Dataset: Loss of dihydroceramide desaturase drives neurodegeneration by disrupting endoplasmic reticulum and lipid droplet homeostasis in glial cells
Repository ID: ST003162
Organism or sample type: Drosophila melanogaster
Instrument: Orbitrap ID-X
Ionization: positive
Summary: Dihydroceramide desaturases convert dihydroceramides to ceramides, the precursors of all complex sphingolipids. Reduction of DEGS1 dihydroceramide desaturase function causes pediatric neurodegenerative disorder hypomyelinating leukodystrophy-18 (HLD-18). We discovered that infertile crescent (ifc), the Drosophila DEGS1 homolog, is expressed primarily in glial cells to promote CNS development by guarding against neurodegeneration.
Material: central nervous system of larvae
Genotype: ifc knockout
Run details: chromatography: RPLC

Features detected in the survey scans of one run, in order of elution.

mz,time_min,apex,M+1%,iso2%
563.540,17.81,2.2e5,46,10
816.510,17.81,7.2e4,43,-
764.497,17.81,6.1e4,41,-
634.540,17.81,3.5e4,40,-
940.452,17.81,3.0e4,54,-
749.617,17.81,3.0e4,44,-
791.663,17.82,2.1e5,48,13
1430.091,17.82,8.0e4,-,-
811.518,17.82,6.0e4,45,-
1432.098,17.82,3.5e4,-,-
742.514,17.83,7.0e4,41,-
806.481,17.83,4.0e4,46,-
789.515,17.83,4.0e4,-,-
1431.094,17.84,6.3e4,-,-
947.471,17.84,3.5e4,-,-
849.474,17.85,3.3e4,-,-
925.489,17.85,3.3e4,-,-
878.480,17.85,3.3e4,-,-
730.572,17.87,3.5e4,-,-
840.572,17.87,6.9e4,50,-
728.559,17.89,1.9e5,49,-
253.239,17.91,6.4e4,-,-
750.541,17.92,3.3e4,-,-
774.253,17.95,1.6e5,52,44
225.207,17.95,1.2e5,-,-
801.264,17.95,9.0e4,56,52
742.536,17.95,6.6e4,43,-
418.881,17.95,3.1e4,-,-
777.252,17.97,3.4e4,41,-
950.502,18.00,5.0e4,56,-
944.491,18.00,3.8e4,44,-
972.483,18.01,5.2e4,35,-
994.466,18.01,3.2e4,-,-
859.516,18.02,1.2e5,44,13
776.544,18.02,4.8e4,-,-
837.533,18.02,3.8e4,42,-
790.512,18.02,3.5e4,62,-
604.530,18.02,3.1e4,-,-
928.520,18.03,6.1e4,42,-
842.526,18.03,4.5e4,54,-
